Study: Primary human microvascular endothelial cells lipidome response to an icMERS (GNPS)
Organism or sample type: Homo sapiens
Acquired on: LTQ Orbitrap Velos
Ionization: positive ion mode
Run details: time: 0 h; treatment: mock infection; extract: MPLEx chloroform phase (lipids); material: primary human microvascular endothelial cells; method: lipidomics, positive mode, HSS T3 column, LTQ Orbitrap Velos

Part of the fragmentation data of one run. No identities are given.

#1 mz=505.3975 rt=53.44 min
123.1486	10
155.1089	2
207.2564	3
235.2765	2
265.2887	3
305.3564	3
389.3109	3
405.2763	2
417.5048	2
431.4861	3
446.4766	2
447.4901	10
449.5249	40
450.4579	3
459.6665	7
487.5247	100
488.5192	19
497.0027	6

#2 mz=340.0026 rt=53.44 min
91.0080	8
95.0853	3
97.1011	2
104.0159	5
105.0237	6
121.0189	6
130.9910	88
135.1163	2
196.9827	16
216.9888	3
218.9840	8
230.0211	7
263.0102	5
276.0419	75
309.9943	2
322.3436	4
340.0038	100

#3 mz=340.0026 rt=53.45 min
69.0975	5
74.0797	4
104.0510	10
169.0295	5
184.2337	5
197.1533	6
218.9643	26
247.2633	6
263.0732	23
265.3277	15
266.3030	5
276.0634	100
283.2179	7
284.2548	12
304.3777	10
322.3337	55
323.3738	19
325.1461	10

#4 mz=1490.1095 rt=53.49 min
732.6316	92
746.6514	13
758.6425	100
772.6787	14
915.7106	5
941.7465	6
1431.1670	6

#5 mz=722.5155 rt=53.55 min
184.0790	59
185.0484	13
186.0369	5
266.2845	2
359.2161	28
361.3828	8
362.2621	22
364.2680	100
581.5715	4
598.5317	6
662.4880	5
704.5659	20
705.6585	2

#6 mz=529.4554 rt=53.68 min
149.0502	3
172.1128	4
217.1532	5
231.1393	3
244.8899	2
305.3118	5
310.3560	3
329.1961	6
356.3677	3
357.4051	3
398.8206	7
412.5064	100
415.3753	2
457.5515	3
473.3879	9
487.5381	3
510.6172	4
511.6139	40
512.5486	11

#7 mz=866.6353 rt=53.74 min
184.0885	29
679.9541	3
681.6646	100
721.7175	2
734.6617	4
735.7793	5
807.5731	3
808.7249	52
831.6755	4
848.7924	4
849.5938	6

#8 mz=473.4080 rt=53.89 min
89.0893	6
113.0435	3
114.1261	3
132.1074	29
134.9790	35
135.9415	13
136.9801	14
201.1944	3
202.2267	4
203.1191	2
247.1370	13
248.1369	23
249.1203	15
342.3609	42
359.3095	18
360.3193	66
361.2456	100
417.2660	28
427.3966	2
455.5158	17
456.4786	3

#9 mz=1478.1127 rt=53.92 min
720.6616	94
732.6824	11
734.6448	13
746.6536	13
758.6866	100
759.3690	2
760.7512	2
772.7071	17
903.7166	5
941.8436	6
1419.1913	5

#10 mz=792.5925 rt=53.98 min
184.0396	58
605.5650	5
606.6456	8
607.6006	45
649.6525	8
650.7034	31
651.5928	100

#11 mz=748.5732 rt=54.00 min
184.0718	100
185.0422	24
186.0249	9
359.2363	3
361.2669	2
362.2744	2
388.2238	8
390.2490	13
624.5645	4
730.5709	6

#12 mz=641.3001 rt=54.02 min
267.3032	53
340.0583	22
622.4126	4
623.4794	17
624.3278	100

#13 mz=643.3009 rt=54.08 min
269.3139	12
340.2567	8
342.0689	8
624.2612	3
626.2066	100

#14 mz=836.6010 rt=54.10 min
184.0881	77
185.0642	17
186.0610	6
649.5828	2
651.6379	100
677.6641	3
678.6517	5
738.7092	3
749.6193	2

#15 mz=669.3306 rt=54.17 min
181.2213	4
295.3044	43
311.3831	5
339.9875	21
385.3630	4
464.5333	4
535.6962	4
552.7343	11
557.4106	10
571.7871	6
593.7975	5
595.6966	4
609.5598	9
611.7330	4
612.5533	5
613.4975	47
623.6893	6
624.7089	4
634.1053	9
650.5031	31
651.5956	85
652.4523	100

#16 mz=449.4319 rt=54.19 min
141.1507	15
151.1128	12
169.1587	11
197.2425	11
211.1689	13
225.1713	21
239.2256	19
253.2451	21
267.2268	24
281.2144	31
290.2070	11
291.1860	16
295.2713	25
309.2959	31
323.3132	32
337.3244	19
351.3185	21
365.3618	28
379.3642	15
393.3604	17
403.4622	17
431.4201	100

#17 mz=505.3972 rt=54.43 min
123.1362	10
137.1279	4
165.1909	5
193.2348	3
221.1842	4
235.2981	3
239.2078	2
251.3111	2
253.2925	2
333.3449	2
347.4303	2
377.3514	3
393.4170	3
417.3819	3
445.4608	2
447.4811	8
449.4723	35
450.3544	3
459.4571	9
463.6510	4
477.6682	6
487.4957	100

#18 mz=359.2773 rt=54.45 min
85.1176	19
89.1014	22
107.0785	24
109.1242	18
129.1315	22
131.1303	33
141.1718	20
145.1911	24
157.1281	30
161.1180	44
163.1803	17
175.0980	30
185.1823	26
247.2065	22
251.0482	56
267.3112	100
275.1789	16
291.2019	19
302.2874	30
303.3359	49
341.3691	95
342.3484	32

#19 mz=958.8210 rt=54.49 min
307.3118	23
308.3227	32
495.4413	22
549.0796	23
591.4762	37
643.2041	22
668.5081	43
685.1295	24
686.3874	41
778.0550	27
828.9835	27
894.1616	18
897.4877	22
899.2020	35
901.0460	21
923.8032	26
928.2077	16
939.7894	17
940.7937	86
941.7311	100
942.7214	31
952.7825	24

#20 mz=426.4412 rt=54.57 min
102.0903	14
164.9845	21
179.0005	82
180.9805	23
194.9957	100
197.0116	29
210.9895	48
213.0058	22
229.0012	20
247.0625	92
259.2046	31
261.0777	25
263.0575	66
265.0727	62
277.0760	18
279.0538	29
279.0890	31
281.0674	28
300.3227	35
336.3546	16
396.4184	62
408.4168	36

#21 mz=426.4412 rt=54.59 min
178.9547	45
195.0047	15
210.7872	8
247.0109	54
259.2025	75
261.1609	66
263.2021	19
272.3096	13
279.1412	16
300.2846	26
329.0877	66
342.3235	8
345.0624	14
347.2881	14
356.2451	23
366.4303	24
370.4125	36
384.3591	16
391.4074	8
394.4464	12
408.4021	100
409.3817	58

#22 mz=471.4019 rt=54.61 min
89.0095	3
113.1123	3
135.0107	36
201.0780	3
247.0911	31
359.1970	100

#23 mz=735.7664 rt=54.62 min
184.0729	96
185.0765	7
186.0771	3
361.2716	7
368.3878	100
369.3911	98
387.2873	4

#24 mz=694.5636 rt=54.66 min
184.0729	100
185.0764	28
186.0771	12
694.5627	5

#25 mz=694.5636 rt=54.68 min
184.0666	100
185.0487	29
186.0462	11

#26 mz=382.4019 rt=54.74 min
284.3466	5
327.1238	100
364.4112	12

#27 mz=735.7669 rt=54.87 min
184.0729	65
185.0763	10
368.3877	100

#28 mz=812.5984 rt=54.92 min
184.0969	100
185.0699	19
186.0865	6
207.9597	10
605.6324	9
627.6292	36
714.7541	4
725.6459	11
753.5875	3

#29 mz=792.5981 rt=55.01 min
184.0864	21
605.6012	3
606.6945	4
607.6075	19
651.6028	100

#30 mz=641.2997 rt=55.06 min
267.2242	37
309.3312	30
340.0078	19
529.3867	3
584.4106	8
585.4419	48
622.6322	17
624.1011	100

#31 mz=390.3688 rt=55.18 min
116.9518	4
190.1863	4
214.9476	4
283.6978	4
292.1199	4
292.2986	50
298.9946	5
363.2446	5
390.3692	100

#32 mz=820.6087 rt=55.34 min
184.0512	100
185.0487	24
186.1373	7
635.6722	8
637.5505	2
679.6707	8
734.6825	3
735.7305	12
761.5519	12
802.6512	3
803.7451	2

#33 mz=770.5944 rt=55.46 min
184.0524	100
185.0596	23
186.0284	9
629.5501	9
647.5585	4
727.5435	43

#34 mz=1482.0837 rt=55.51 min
716.6697	30
717.5691	30
721.6309	8
734.6653	40
735.7454	79
736.7496	75
737.6017	33
745.8349	6
746.6798	37
747.6649	82
748.6036	100
749.7125	45
750.7476	14
760.9797	15
762.0140	17
766.7053	28
767.6115	25
782.9749	9
918.7238	6
919.7321	12
1226.8696	6
1424.2174	19

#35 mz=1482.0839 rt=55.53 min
98.9834	4
124.9993	12
184.0728	100
185.0765	13
186.0761	3

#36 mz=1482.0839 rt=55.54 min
716.7102	9
719.7687	10
720.7264	8
721.6173	13
734.7504	60
735.6594	100
736.6520	46
745.7617	13
746.6320	74
747.6481	74
748.7474	85
749.7823	17
750.7194	10
760.8514	9
761.7458	23
762.7615	22
763.5902	5
766.6282	15
918.6874	7
919.8771	6
931.8987	6
1423.2965	11

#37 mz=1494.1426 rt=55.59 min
734.6578	91
748.6846	14
760.6569	100
774.6837	15
917.7195	6
943.7660	5
1435.1940	5

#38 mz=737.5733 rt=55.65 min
124.9994	4
184.0730	100
185.0765	36
186.0773	29
187.0806	3

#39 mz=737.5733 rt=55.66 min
184.0464	100
185.0226	41
186.0438	26
187.0159	3

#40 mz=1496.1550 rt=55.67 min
734.7271	61
735.7007	90
736.6625	47
748.6998	8
749.7009	14
750.7458	9
760.7137	60
761.7095	100
762.6775	57
774.7020	8
775.7269	16
776.7148	9
917.7922	3
918.7919	5
919.7590	3
943.7406	3
944.7875	6
945.8025	5
1436.2567	2
1437.2365	11

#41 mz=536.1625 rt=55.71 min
147.0653	16
149.0445	46
167.0551	6
221.0839	14
223.0631	10
225.0424	3
239.0944	4
281.0504	100
299.0610	70
326.9651	13
341.0169	16
344.9756	16
355.0687	3
359.0275	11
415.0358	52
503.1065	3

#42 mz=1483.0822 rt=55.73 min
704.8459	11
717.7504	12
718.6457	100
719.6807	76
725.6688	16
730.5974	16
732.7690	12
747.6492	8
748.7582	29
766.6737	44
767.8671	42
768.7443	45
769.7272	63
782.9236	8
792.7749	8
884.7673	29
901.1238	25
907.8085	11
932.6947	11
976.7994	16
1069.8395	12
1189.3917	17

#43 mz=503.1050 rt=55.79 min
147.0652	33
149.0444	100
167.0549	11
221.0837	25
239.0942	8
264.2672	3
281.0502	88
299.0609	61
324.9872	2
326.9647	27
341.0166	23
344.9757	38
359.0273	12
399.0037	2
415.0357	52

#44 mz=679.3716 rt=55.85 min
305.2927	17
322.0302	39
323.3169	82
567.4164	2
623.4329	19
660.7999	3
662.2826	100

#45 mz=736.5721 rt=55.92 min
124.9994	3
184.0729	100
185.0764	25
186.0771	11

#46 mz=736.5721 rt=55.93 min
184.0592	100
185.0546	27
186.0704	11

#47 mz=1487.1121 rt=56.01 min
693.6279	4
718.6443	72
719.6218	69
720.8808	7
732.5309	14
733.6479	12
744.7016	7
745.7137	5
765.9232	5
768.8068	75
769.7401	100
782.7239	21
783.8250	12
795.7953	10
854.8110	4
860.0109	6
884.8246	14
901.8452	11
902.9159	6
910.7664	11
978.7971	4
1128.7310	7

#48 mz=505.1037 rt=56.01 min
147.0653	28
149.0443	97
150.0426	12
151.0407	22
167.0555	10
221.0832	20
223.0809	11
281.0500	53
282.0498	20
283.0472	62
299.0607	36
300.0582	17
301.0579	35
328.9628	16
343.0153	27
344.9758	14
346.9720	21
361.0246	12
415.0367	15
416.0339	20
417.0341	100
445.2704	25

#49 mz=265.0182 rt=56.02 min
248.9867	1
265.0191	100

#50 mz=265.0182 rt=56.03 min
83.1187	3
111.1513	2
121.1087	4
135.1622	10
137.1754	8
137.9568	3
139.1566	2
140.1642	3
149.1758	13
189.1568	3
191.2430	9
194.2488	4
201.0712	2
205.1624	10
206.2089	12
207.2346	7
247.2679	100
247.9486	3

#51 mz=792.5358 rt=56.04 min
184.0922	10
606.6873	4
607.6576	12
651.6379	100
652.3503	2

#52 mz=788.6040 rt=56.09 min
184.0619	100
185.0308	23
186.1670	9
478.2933	2
603.6256	67

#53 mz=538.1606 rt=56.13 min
147.0653	24
149.0444	78
150.0430	10
151.0411	23
167.0549	8
221.0837	18
223.0643	15
281.0502	96
282.0504	44
283.0475	100
299.0607	55
300.0608	26
301.0580	75
328.9618	19
343.0147	22
344.9754	8
345.9737	7
346.9730	21
361.0248	15
415.0351	14
416.0361	15
417.0336	97

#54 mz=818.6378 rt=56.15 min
184.0267	78
552.4921	6
605.6545	3
631.6118	5
632.5998	4
633.6461	65
677.5972	100
758.8116	3
759.6248	20
760.6362	37

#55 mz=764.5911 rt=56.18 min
124.9994	5
184.0728	100
185.0764	40
186.0771	44
187.0805	10

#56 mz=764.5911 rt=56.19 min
184.0253	100
185.0373	52
186.0601	58
187.0491	12
188.0844	2
623.6249	2
721.6195	6

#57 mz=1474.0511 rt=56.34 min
364.3132	6
387.4055	13
390.3209	13
601.8538	8
664.6661	14
706.6902	46
714.9165	8
724.6836	53
734.8516	7
750.6102	100
761.7590	12
768.7008	31
782.8434	16
951.9323	10
960.1013	8
972.9784	12
1113.0348	10
1114.0011	8
1206.8606	7
1209.3263	6
1414.8291	7
1456.5339	9

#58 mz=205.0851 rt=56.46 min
192.9803	97
205.0858	100

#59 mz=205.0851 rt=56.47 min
88.1085	2
149.0363	100
159.1426	3
163.2063	3
193.1481	5
194.9561	27
196.0911	3

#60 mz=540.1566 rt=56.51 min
147.0650	18
149.0444	56
149.0619	13
150.0434	13
151.0411	43
281.0503	30
282.0505	27
283.0476	100
284.0483	33
285.0446	38
299.0612	18
300.0610	16
301.0583	68
302.0582	26
303.0556	28
328.9620	13
343.0146	14
346.9727	18
348.9714	15
417.0333	21
418.0334	19
419.0309	59
